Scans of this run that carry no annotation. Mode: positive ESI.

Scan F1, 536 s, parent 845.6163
163.1149:44 233.0765:50 251.0848:36 279.0889:100 287.1395:24 603.3365:24 619.8450:22 843.5799:26 844.0699:23 845.6050:92

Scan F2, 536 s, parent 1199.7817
219.1784:20 245.1478:11 351.1992:11 563.2393:12 620.3068:11 621.2878:11 732.3658:11 732.4304:11 921.6464:11 1199.7795:100

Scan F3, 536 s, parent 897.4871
107.0498:52 149.0488:33 163.1108:100 219.1891:32 563.2253:70 619.2954:36 620.2871:42 675.3444:32 727.9825:32 895.5930:42

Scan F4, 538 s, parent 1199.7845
171.0736:13 219.1730:23 476.4046:15 548.8250:14 678.4398:11 680.3644:12 734.4291:12 921.5726:14 1197.8003:13 1199.7765:100

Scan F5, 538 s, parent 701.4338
158.9643:37 228.1450:35 228.1811:23 285.0130:25 497.2812:23 533.3527:26 629.3360:34 645.3727:100 646.3764:38 698.4902:37

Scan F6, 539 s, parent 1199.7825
219.1862:12 226.9564:10 272.9170:14 488.2595:13 620.2859:10 730.2853:9 921.5957:15 967.5333:9 1197.4012:10 1199.7803:100

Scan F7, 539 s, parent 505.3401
184.8862:20 197.1259:19 226.9534:19 230.1942:22 311.1435:20 313.1796:21 465.3102:36 503.3126:31 503.4167:22 505.3399:100

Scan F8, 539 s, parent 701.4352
158.9628:33 226.9520:39 228.1530:29 495.2617:23 617.3528:22 645.3610:78 646.3738:35 698.5022:34 698.9896:43 701.4329:100

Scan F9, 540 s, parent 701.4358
226.9517:100 362.9283:28 430.0280:23 438.2934:21 645.3690:61 646.3622:22 697.4325:22 698.4841:37 699.4523:29 701.4326:74

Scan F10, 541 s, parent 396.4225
115.0591:60 144.1308:63 182.1018:59 201.1057:71 284.2980:100 312.3299:61 323.0627:65 340.3624:73 381.2959:61 396.4191:99

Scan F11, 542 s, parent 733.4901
207.1042:30 279.0846:34 297.0989:37 469.2105:31 619.3167:48 620.2942:47 673.4626:44 676.3698:50 730.5701:33 733.4849:100

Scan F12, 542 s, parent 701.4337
107.9673:34 226.9514:100 245.1474:31 388.8366:26 629.3293:26 645.3666:43 646.3628:37 699.5039:41 699.8244:33 701.4310:57

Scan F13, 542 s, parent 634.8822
90.9784:42 129.9435:32 158.9624:84 168.9327:32 226.9517:100 273.1732:33 292.8755:32 480.3180:33 609.0789:32 632.4106:51

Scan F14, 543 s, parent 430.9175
90.9769:42 144.1831:50 158.9621:100 184.1026:42 295.0870:52 311.2965:40 343.2365:37 346.1891:38 402.1916:40 429.3175:50

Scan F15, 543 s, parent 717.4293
120.0805:15 193.1548:17 200.1609:15 341.6932:18 441.1995:34 441.2285:17 444.8461:15 497.2800:100 498.2870:56 717.4346:24

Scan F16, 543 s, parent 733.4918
226.9495:84 233.0777:90 279.0912:100 297.0916:64 449.2044:62 561.3419:65 619.3157:74 673.4482:71 673.4786:73 731.5052:65

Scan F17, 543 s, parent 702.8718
123.1556:23 156.8784:20 158.9629:66 226.9525:100 281.9416:23 508.9642:20 645.3606:26 646.3755:25 647.3777:25 699.4644:22

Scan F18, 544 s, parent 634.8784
122.1020:20 137.1328:22 158.9644:59 180.1408:22 219.0917:22 226.9507:100 227.9514:20 403.2621:22 445.3206:23 632.9403:30

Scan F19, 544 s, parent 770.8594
107.9559:27 158.9636:73 179.0152:21 193.0780:23 226.9478:100 283.1045:23 320.8578:21 335.1393:35 362.9214:22 439.2054:21

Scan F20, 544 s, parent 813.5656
122.0910:65 158.9625:85 226.9512:100 265.9565:75 320.8230:69 362.9381:71 555.3397:72 698.4619:66 708.0522:64 739.9796:65

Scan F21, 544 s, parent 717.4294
151.1081:23 226.9493:36 242.9231:15 311.1403:17 441.2144:48 497.2806:100 498.2800:50 714.4736:17 715.4764:15 717.4263:25

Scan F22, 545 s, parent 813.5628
129.9824:50 132.8549:51 158.9621:56 207.1267:56 232.2675:50 428.2549:50 453.8204:48 649.4311:66 811.5192:83 813.5518:100

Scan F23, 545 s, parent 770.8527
99.0863:20 118.8884:22 129.9960:19 158.9592:28 226.9494:100 243.1234:19 362.9247:35 571.6876:21 611.3811:28 751.8961:20

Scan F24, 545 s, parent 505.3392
159.1227:33 167.9927:35 200.1049:40 250.1719:36 252.8834:33 270.2244:32 446.2920:34 467.3294:33 480.8906:38 505.3335:100

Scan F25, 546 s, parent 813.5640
109.1047:31 165.0569:30 226.9511:45 293.1635:31 300.7623:29 334.9318:28 409.8718:28 811.5341:29 811.5747:32 813.5642:100

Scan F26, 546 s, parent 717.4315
158.9619:19 214.1151:12 226.9438:26 279.1634:13 441.2198:31 497.2771:100 498.2834:20 499.2705:15 633.4313:12 711.4619:13

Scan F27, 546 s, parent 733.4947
173.1811:27 226.9554:30 233.0792:35 393.2411:28 561.3245:36 597.3282:27 673.4632:37 674.4789:55 701.4266:24 733.4843:100

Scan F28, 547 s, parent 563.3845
158.9604:58 226.9498:82 240.9433:42 270.1129:45 331.8936:45 345.1789:42 516.7485:48 523.3950:46 561.3016:47 561.4115:100

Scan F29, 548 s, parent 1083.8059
233.8351:5 263.1966:5 313.1832:59 314.1809:25 315.1751:7 553.3897:100 554.3951:21 555.3916:11 556.3766:5 854.5972:4

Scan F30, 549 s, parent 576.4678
60.9559:34 62.9880:29 76.8754:31 104.9987:100 107.0127:30 222.9081:28 235.8996:29 242.9581:30 490.3452:28 573.8626:28

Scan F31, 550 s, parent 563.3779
150.0926:20 189.1595:22 220.8743:25 235.9516:18 341.2328:20 428.7438:19 526.3517:21 561.4266:24 561.4576:24 563.3777:100

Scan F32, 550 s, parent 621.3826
94.0655:23 236.9402:22 313.1776:100 314.1862:32 315.1668:36 315.1957:22 340.3610:33 365.1233:23 553.3845:35 554.5231:21

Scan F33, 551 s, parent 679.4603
150.1280:63 220.1709:61 239.0742:67 243.1010:84 327.0807:63 536.7084:70 551.2938:100 579.3063:69 600.8590:69 635.3451:75

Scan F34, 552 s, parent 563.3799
159.1124:25 161.9848:19 202.1113:31 312.7919:25 327.2035:25 341.1928:21 402.3990:20 561.3859:32 561.7555:21 563.3763:100

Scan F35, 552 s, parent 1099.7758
313.0982:26 313.1772:30 422.9941:27 553.3851:100 554.4038:37 556.3624:28 569.3674:42 845.2488:28 855.8538:28 994.6942:27

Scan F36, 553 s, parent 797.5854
117.0895:42 136.1137:57 175.1325:50 226.9501:64 252.8703:43 338.1922:38 680.3178:44 794.5671:44 795.5430:100 797.5748:43

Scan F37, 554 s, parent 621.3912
184.8808:75 185.0134:97 311.2972:100 313.1880:77 332.2591:68 347.1185:81 351.0603:79 395.7070:82 413.1736:75 460.2695:70

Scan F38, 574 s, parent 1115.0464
83.8902:23 194.0360:100 196.0314:38 196.1011:26 197.0415:21 198.1074:24 755.5491:19 767.8976:18 907.4511:21 1009.4166:19

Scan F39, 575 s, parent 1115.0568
114.1042:28 158.8111:24 192.0139:22 194.0375:100 195.0352:19 196.0326:53 197.0361:25 799.6686:26 864.0826:20 886.5408:19

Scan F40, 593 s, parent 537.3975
172.9502:97 209.8720:89 368.4355:86 369.8160:67 370.4248:65 427.7675:100 447.7422:76 450.9106:78 471.3260:71 484.9215:81

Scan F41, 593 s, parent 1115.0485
111.9459:22 192.0088:25 194.0353:100 196.0330:45 197.0946:20 715.1226:19 787.6465:23 790.0279:20 806.5607:18 870.8174:17

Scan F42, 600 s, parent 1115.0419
113.9596:35 159.1698:49 188.8009:35 194.0345:100 195.0127:37 196.0341:70 547.5702:26 773.5994:39 906.8809:33 940.5427:30

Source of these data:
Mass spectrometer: maXis
Run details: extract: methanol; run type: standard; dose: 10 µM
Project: NIH Pharmacologically Active Library
